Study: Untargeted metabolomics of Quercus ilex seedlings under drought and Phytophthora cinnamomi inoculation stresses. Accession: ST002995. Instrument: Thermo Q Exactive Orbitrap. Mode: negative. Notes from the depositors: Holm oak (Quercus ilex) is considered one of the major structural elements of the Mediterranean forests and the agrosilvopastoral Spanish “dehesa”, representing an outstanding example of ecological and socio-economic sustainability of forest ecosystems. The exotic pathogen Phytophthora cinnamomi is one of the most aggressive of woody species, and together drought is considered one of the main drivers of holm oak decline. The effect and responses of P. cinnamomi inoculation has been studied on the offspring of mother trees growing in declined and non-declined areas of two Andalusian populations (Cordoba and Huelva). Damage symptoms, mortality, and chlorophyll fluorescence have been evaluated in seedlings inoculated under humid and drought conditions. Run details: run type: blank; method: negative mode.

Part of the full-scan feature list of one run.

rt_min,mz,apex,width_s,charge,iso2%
11.61,517.2989,1.9e5,3,-,-
11.61,769.8301,1.7e5,13,-,-
11.61,449.3117,7.2e5,3,1,-
11.61,113.5530,4.9e5,1,-,-
11.61,112.4220,4.8e5,2,-,-
11.61,684.8604,1.8e5,17,-,-
11.62,653.8754,1.5e5,11,-,-
11.65,250.1445,1.5e5,15,-,-
11.66,712.8371,5.5e5,104,-,-
11.66,311.9339,5.4e5,154,-,-
11.67,453.9255,5.9e5,128,1,-
11.67,507.8746,1.6e5,51,-,-
11.67,100.9367,1.7e5,5,-,-
11.68,780.8252,4.0e5,119,-,-
11.68,721.8626,2.0e5,12,-,-
11.68,131.9441,1.6e6,94,-,-
11.68,517.2614,1.7e5,2,-,-
11.69,388.8751,1.7e5,12,-,-
11.69,524.8486,1.5e5,28,-,-
11.69,78.9589,2.7e6,3,-,-
11.69,113.5551,6.8e5,6,-,-
11.69,112.4198,6.7e5,3,-,-
11.70,113.5534,4.6e5,3,-,-
11.70,101.9412,1.8e5,52,-,-
11.70,638.8331,1.6e5,13,-,-
11.70,374.8548,1.5e5,4,-,-
11.70,698.8341,1.6e5,15,-,-
11.70,405.8828,1.5e5,9,-,-
11.71,820.7568,1.8e5,14,-,-
11.71,792.8585,5.0e5,127,-,-
11.72,916.7997,1.6e5,4,-,-
11.72,272.8756,1.5e5,3,-,-
11.73,582.8796,2.5e6,137,-,-
11.73,112.9821,2.2e6,3,-,-
11.73,599.8622,1.7e5,12,-,-
11.73,332.1733,1.7e5,22,-,-
11.73,656.8839,1.4e6,139,-,-
11.73,584.8835,1.6e5,5,-,-
11.73,474.8664,1.5e5,7,-,-
11.74,589.9000,3.6e5,119,-,-
11.74,112.4180,2.6e5,9,-,-
11.74,113.5568,2.3e5,3,-,-
11.74,122.0244,1.6e5,3,-,-
11.74,112.4211,4.4e5,3,-,-
11.75,369.3366,2.8e5,3,-,-
11.75,990.8020,1.5e5,14,-,-
11.75,498.9151,4.7e5,124,-,-
11.75,530.8652,3.4e5,92,-,-
11.75,664.8408,2.3e5,13,-,-
11.75,729.8196,1.6e5,4,-,-
11.76,735.8369,2.0e5,7,-,-
11.76,644.8215,1.8e5,12,-,-
11.76,534.8579,1.5e5,19,-,-
11.76,715.8163,1.6e5,29,-,-
11.77,732.8277,2.3e5,23,-,-
11.78,78.9589,2.7e6,4,-,-
11.78,234.9483,1.7e5,27,-,-
11.78,219.0507,1.7e5,6,-,-
11.79,385.9381,7.3e5,141,-,-
11.79,854.8295,5.1e5,97,-,-
11.79,698.8342,1.9e5,3,-,-
11.79,392.9052,1.5e5,3,-,-
11.80,653.8753,1.6e5,12,-,-
11.80,714.8411,1.5e5,5,-,-
11.80,112.4220,2.8e5,6,-,-
11.81,382.9246,1.7e5,14,-,-
11.82,101.9336,2.9e6,8,-,-
11.82,113.5547,7.6e5,1,-,-
11.82,112.4203,7.2e5,1,-,-
11.82,133.0180,2.0e5,67,-,-
11.83,78.9589,3.0e6,5,-,-
11.83,174.9633,2.0e5,7,-,-
11.83,100.9369,1.8e5,43,-,-
11.83,388.8747,1.5e5,3,-,-
11.84,725.8743,1.5e5,11,-,-
11.84,640.8384,1.5e5,3,-,-
11.84,650.8670,1.7e6,141,-,-
11.84,386.9390,2.9e5,104,-,-
11.84,132.9476,1.6e5,2,-,-
11.85,338.8927,2.1e5,36,-,-
11.86,804.7903,1.5e5,8,-,-
11.86,578.8676,2.6e5,47,-,-
11.87,653.5829,8.4e5,2,1,-
11.87,504.8431,1.7e5,6,-,-
11.88,721.5697,9.1e5,2,1,-
11.88,739.5284,5.2e5,3,1,-
11.88,194.9239,4.1e5,131,-,-
11.88,664.8409,1.7e5,4,-,-
11.89,630.8473,1.7e5,2,-,-
11.89,181.0715,1.7e5,17,-,-
11.89,78.9589,3.0e6,2,-,-
11.89,734.8277,2.0e5,6,-,-
11.91,383.3524,6.3e5,2,-,-
11.91,174.9634,1.9e5,3,-,-
11.92,377.8662,1.8e5,36,-,-
11.92,179.0347,1.7e5,5,-,-
11.92,365.2358,2.8e5,5,-,-
11.92,112.4223,1.7e5,4,-,-
11.93,101.9336,2.7e6,5,-,-
11.93,112.4191,7.2e5,3,-,-
11.93,113.5561,7.2e5,3,-,-
11.93,424.9107,3.0e5,93,-,-
11.93,701.8423,2.5e5,8,-,-
11.93,448.9094,1.8e5,22,-,-
11.93,219.0506,1.6e5,34,-,-
11.93,333.9375,1.6e5,10,-,-
11.93,596.8529,1.6e5,4,-,-
11.94,408.3027,4.9e5,2,-,-
11.94,633.8559,2.0e5,20,-,-
11.94,572.8504,2.0e5,67,-,-
11.95,113.5544,9.6e5,3,-,-
11.95,112.4206,9.3e5,3,-,-
11.95,666.8403,2.1e5,64,-,-
11.95,180.9811,1.5e5,5,-,-
11.95,112.9814,2.3e6,5,-,-
11.95,718.8541,1.1e6,134,-,-
11.95,860.8460,2.6e5,43,-,-
11.95,170.9102,1.8e5,46,-,-
11.95,702.8762,1.5e5,12,-,-
11.96,312.9348,2.2e5,117,-,-
11.96,545.2780,1.9e5,5,-,-
11.96,507.8746,1.5e5,22,-,-
11.96,559.3457,7.3e5,5,1,-
11.96,492.8981,2.7e5,92,-,-
11.96,769.8301,1.6e5,6,-,-
11.97,537.8413,1.9e5,2,-,-
11.97,122.0244,1.8e5,11,-,-
11.97,174.9635,1.6e5,3,-,-
11.97,468.8447,1.5e5,2,-,-
11.97,491.3587,2.3e6,4,1,-
11.98,431.9293,1.8e5,43,-,-
12.00,112.9815,2.4e6,7,-,-
12.00,735.8365,2.2e5,15,-,-
12.00,174.9627,1.5e5,6,-,-
12.01,538.8593,2.0e5,38,-,-
12.02,113.5541,6.5e5,2,-,-
12.02,113.5563,5.6e5,2,-,-
12.02,687.8684,1.6e5,7,-,-
12.02,606.8473,2.0e5,14,-,-
12.03,144.9232,2.9e6,5,-,-
12.03,101.9336,2.4e6,3,-,-
12.03,630.8471,1.5e5,10,-,-
12.04,174.9636,1.7e5,5,-,-
12.04,113.0252,3.3e5,19,-,-
12.04,248.9732,2.3e5,10,-,-
12.04,113.0008,1.5e5,3,-,-
12.05,400.9086,2.8e5,99,-,-
12.05,749.8101,1.6e5,10,-,-
12.05,588.7947,1.5e5,19,-,-
12.06,112.4198,8.1e5,3,-,-
12.06,113.5553,8.1e5,3,-,-
12.06,318.9514,4.1e5,128,-,-
12.06,400.8563,1.7e5,48,-,-
12.06,766.8211,1.8e5,17,-,-
12.06,584.8834,1.5e5,10,-,-
12.07,144.9231,2.8e6,2,-,-
12.08,101.9336,2.4e6,3,-,-
12.08,667.8499,2.8e5,8,-,-
12.08,534.8577,2.0e5,13,-,-
12.08,664.8410,1.8e5,13,-,-
12.08,397.3677,1.8e5,1,-,-
12.08,476.8375,1.6e5,4,-,-
12.08,376.9031,1.5e5,18,-,-
12.09,248.9725,2.4e5,3,-,-
12.09,112.9816,2.4e6,8,-,-
12.09,599.8623,1.8e5,9,-,-
12.09,687.8689,1.7e5,3,-,-
12.09,565.8687,1.7e5,2,-,-
12.10,301.9348,1.5e5,11,-,-
12.10,131.9473,1.6e5,18,-,-
12.11,633.8559,1.9e5,12,-,-
12.11,144.9232,2.8e6,7,-,-
12.11,848.8127,2.3e5,29,-,-
12.12,983.8120,3.2e5,3,1,-
12.12,405.3036,2.0e5,11,-,-
12.12,696.8595,1.6e5,9,-,-
12.13,684.8314,6.5e5,97,-,-
12.13,503.8475,2.4e5,3,-,-
12.13,425.9092,2.2e5,109,-,-
12.13,180.9811,1.6e5,11,-,-
12.13,146.9610,1.5e5,20,-,-
12.14,112.9820,2.3e6,3,-,-
12.14,701.8424,1.9e5,10,-,-
12.14,112.4201,6.7e5,4,-,-
12.14,657.8874,2.4e5,59,-,-
12.15,519.4045,1.6e6,3,1,-
12.15,473.3989,1.1e6,2,1,-
12.15,459.8916,2.8e5,52,-,-
12.15,474.8666,1.7e5,8,-,-
12.15,698.8342,1.6e5,2,-,-
12.15,101.9336,2.5e6,7,-,-
12.15,112.9816,2.4e6,10,-,-
12.15,587.3922,5.3e5,3,1,-
12.15,509.3755,2.2e5,2,-,-
12.15,174.9634,1.5e5,3,-,-
12.16,565.8680,1.7e5,4,-,-
12.16,573.3233,1.6e5,3,-,-
12.16,113.5547,6.5e5,3,-,-
12.16,721.8623,1.9e5,11,-,-
12.16,332.1734,1.8e5,4,-,-
12.16,388.8750,1.5e5,24,-,-
12.16,238.9100,1.5e5,3,-,-
12.17,112.4183,8.1e5,2,-,-
12.17,113.5565,8.0e5,2,-,-
12.17,132.9481,1.6e5,24,-,-
12.18,436.8763,2.8e5,71,-,-
12.18,715.8171,1.8e5,5,-,-
12.18,606.8472,1.7e5,4,-,-
12.18,444.8919,1.6e5,15,-,-
12.18,160.9824,1.5e5,7,-,-
12.18,516.8961,2.2e5,23,-,-
12.18,684.8606,1.5e5,2,-,-
12.19,112.9820,2.7e6,1,-,-
12.19,113.5532,5.2e5,2,-,-
12.19,408.8500,2.0e5,40,-,-
12.19,130.9834,1.9e5,13,-,-
12.19,142.9287,1.7e5,10,-,-
12.19,301.9347,1.6e5,8,-,-
12.19,177.9566,1.5e5,76,-,-
12.19,820.8055,4.0e5,74,-,-
12.19,468.8959,2.8e5,60,-,-
12.19,951.8320,2.4e5,2,1,-
12.19,1019.8192,2.0e5,2,-,-
12.19,521.8614,1.5e5,4,-,-
12.20,113.0241,4.5e5,9,-,-
12.20,212.9788,1.5e5,7,-,-
12.20,447.9085,4.5e5,115,-,-
12.20,730.8359,2.6e5,18,-,-
12.21,314.8816,1.5e5,16,-,-
12.21,376.9032,1.9e5,5,-,-
12.22,112.4234,2.2e5,4,-,-
12.22,769.8301,1.7e5,7,-,-
12.22,114.9338,1.5e5,2,-,-
12.22,113.5546,9.4e5,1,-,-
12.22,112.4204,9.2e5,1,-,-
12.22,248.9729,2.4e5,6,-,-
12.22,956.7797,2.3e5,32,-,-
12.22,191.9460,2.0e5,57,-,-
12.22,174.9635,1.8e5,3,-,-
12.22,524.8486,1.8e5,12,-,-
12.22,578.7953,1.5e5,3,-,-
12.22,653.8755,1.5e5,6,-,-
12.23,143.9517,2.0e5,7,-,-
12.23,211.9177,1.7e5,6,-,-
12.23,498.8635,1.6e5,7,-,-
12.23,633.8558,1.8e5,2,-,-
12.24,374.8547,1.7e5,7,-,-
12.24,687.8689,1.5e5,4,-,-
12.24,560.8851,2.3e5,59,-,-
12.24,701.8428,1.8e5,4,-,-
12.24,100.9257,1.7e5,8,-,-
12.25,129.0191,1.5e5,3,-,-
12.25,112.9815,2.8e6,7,-,-
12.25,537.8656,2.2e5,7,-,-
12.25,469.8785,2.1e5,21,-,-
12.26,571.8588,1.9e5,3,-,-
12.26,715.8168,1.7e5,9,-,-
12.26,800.8156,1.7e5,10,-,-
12.26,561.4515,1.5e5,2,-,-
12.27,630.8470,1.9e5,6,-,-
12.27,706.8195,1.5e5,9,-,-
12.27,379.9210,5.6e5,141,-,-
12.27,112.9468,3.6e5,11,-,-
12.27,468.8441,1.7e5,11,-,-
12.27,798.7726,1.6e5,2,-,-
12.28,146.9461,4.0e5,45,-,-
12.28,599.8628,2.1e5,5,-,-
12.28,295.9540,2.8e5,119,-,-
12.28,411.3837,1.9e5,2,-,-
12.29,211.9177,1.7e5,15,-,-
12.30,613.8361,3.1e5,14,-,-
12.30,572.8688,1.5e5,10,-,-
12.30,516.8253,1.9e5,7,-,-
12.30,157.0115,1.8e5,19,-,-
12.30,405.8826,1.5e5,3,-,-
12.31,500.8635,2.4e5,15,-,-
12.31,876.7596,3.4e5,3,-,-
12.31,804.7897,2.7e5,5,-,-
12.31,266.9042,2.6e5,12,-,-
12.31,290.9027,1.8e5,25,-,-
12.31,714.8414,1.5e5,3,-,-
12.32,538.8592,2.5e5,26,-,-
12.32,248.9727,2.4e5,4,-,-
12.32,1018.7506,1.9e5,43,-,-
12.32,113.5546,8.5e5,3,-,-
12.32,719.8575,2.1e5,45,-,-
12.32,392.8552,1.5e5,10,-,-
12.33,540.8527,1.8e5,3,-,-
12.34,808.7721,3.3e5,72,-,-
12.34,174.9080,2.2e5,63,-,-
12.34,338.8928,2.0e5,16,-,-
12.34,448.9094,1.8e5,28,-,-
12.34,729.8198,1.5e5,3,-,-
12.34,668.7645,1.5e5,20,-,-
12.34,758.7848,1.5e5,1,-,-
12.34,112.9814,2.6e6,4,-,-
12.34,436.8933,3.2e5,78,-,-
12.34,628.8724,2.5e5,89,-,-
12.34,476.8373,2.0e5,6,-,-
12.34,572.8502,1.9e5,2,-,-
12.34,382.9107,1.9e5,25,-,-
12.34,334.8690,1.8e5,42,-,-
12.34,312.1714,1.6e5,10,-,-
12.34,724.7684,1.5e5,3,-,-
12.34,452.8199,1.5e5,5,-,-
12.35,113.5551,1.0e6,3,-,-
12.35,112.4200,1.0e6,6,-,-
12.35,96.9661,2.6e5,20,-,-
12.35,521.8616,1.7e5,13,-,-
12.35,448.8377,1.5e5,3,-,-
12.35,882.7762,4.7e5,86,-,-
12.35,598.8527,2.6e5,103,-,-
12.35,604.8705,1.8e5,76,-,-
12.35,646.8552,1.7e5,41,-,-
12.35,160.9824,1.7e5,8,-,-
12.35,524.8483,1.5e5,4,-,-
12.35,110.9850,1.5e5,4,-,-
12.36,189.9312,3.3e5,53,-,-
12.36,651.8703,2.8e5,41,-,-
12.36,630.8476,1.9e5,5,-,-
12.36,143.9516,1.6e5,10,-,-
12.36,571.8588,1.5e5,3,-,-
12.37,511.8547,2.7e5,6,-,-
12.37,219.9511,1.9e5,65,-,-
12.37,888.7434,1.5e5,10,-,-
12.37,118.0296,1.5e5,8,-,-
12.37,467.8355,1.5e5,3,-,-
12.37,248.9716,2.4e5,14,-,-
12.37,749.8096,2.0e5,7,-,-
12.37,578.7958,1.5e5,3,-,-
12.38,332.1734,2.2e5,14,-,-
12.38,177.9566,1.8e5,14,-,-
12.38,117.9189,1.7e5,27,-,-
12.38,392.9050,1.6e5,42,-,-
12.39,644.8213,2.9e5,18,-,-
12.39,572.8501,1.9e5,6,-,-
12.39,588.7948,1.7e5,16,-,-
12.39,1018.7506,1.8e5,8,-,-
12.39,131.9473,1.5e5,6,-,-
12.40,144.9231,2.1e6,13,-,-
12.40,510.8084,1.7e5,14,-,-
12.40,537.8408,1.8e5,6,-,-
12.41,516.8963,1.6e5,7,-,-
12.41,112.9816,2.6e6,6,-,-
12.41,469.8789,1.8e5,5,-,-
12.41,633.8557,1.6e5,12,-,-
12.41,452.8200,1.5e5,2,-,-
12.42,112.9817,2.7e6,6,-,-
12.42,112.4211,7.4e5,2,-,-
12.42,571.8584,1.7e5,4,-,-
12.43,113.5542,8.0e5,2,-,-
12.43,442.8424,1.7e5,26,-,-
12.43,301.9348,1.7e5,15,-,-
12.43,181.9469,1.6e5,11,-,-
12.44,466.8712,2.7e5,6,-,-
12.44,358.8689,1.6e5,2,-,-
12.44,588.7954,1.5e5,2,-,-
12.44,101.9335,2.3e6,59,-,-
12.44,516.8255,1.8e5,8,-,-
12.44,608.8400,1.8e5,6,-,-
12.45,113.5554,8.6e5,1,-,-
12.45,112.4204,8.3e5,3,-,-
12.45,480.8690,2.6e5,68,-,-
12.45,758.7854,1.8e5,6,-,-
12.45,573.8244,1.7e5,3,-,-
12.45,640.8385,1.5e5,3,-,-
12.46,180.9806,1.6e5,3,-,-
12.46,456.8619,1.5e5,33,-,-
12.47,376.9031,1.7e5,13,-,-
12.47,130.9834,1.7e5,21,-,-
12.47,590.9009,1.6e5,4,-,-
12.48,240.9283,2.6e5,65,-,-
12.48,701.8422,2.3e5,5,-,-
12.48,787.8448,1.5e5,5,-,-
12.49,698.8342,1.9e5,21,-,-
12.49,112.4209,4.9e5,3,-,-
12.49,334.9065,1.8e5,4,-,-
12.49,534.8571,1.5e5,5,-,-
12.50,112.9817,2.7e6,4,-,-
12.50,736.8030,3.8e5,52,-,-
12.50,325.9058,1.8e5,87,-,-
12.50,332.1734,1.5e5,2,-,-
12.50,571.8587,1.5e5,5,-,-
12.50,300.9189,5.7e5,100,-,-
12.50,472.8678,2.1e5,9,-,-
12.50,814.7385,1.5e5,2,-,-
12.51,112.9816,2.6e6,3,-,-
12.51,303.9129,1.5e5,9,-,-
12.51,469.8781,1.5e5,2,-,-
12.52,504.8637,2.3e5,64,-,-
12.52,652.8000,2.2e5,24,-,-
12.52,664.8408,2.1e5,18,-,-
12.52,537.8408,1.7e5,4,-,-
12.52,112.9894,2.6e6,7,-,-
12.52,248.9732,2.6e5,13,-,-
12.52,944.7465,2.3e5,55,-,-
12.52,180.9811,1.8e5,5,-,-
12.53,308.9154,2.8e5,54,-,-
12.53,599.8625,1.9e5,16,-,-
12.53,758.7856,1.7e5,4,-,-
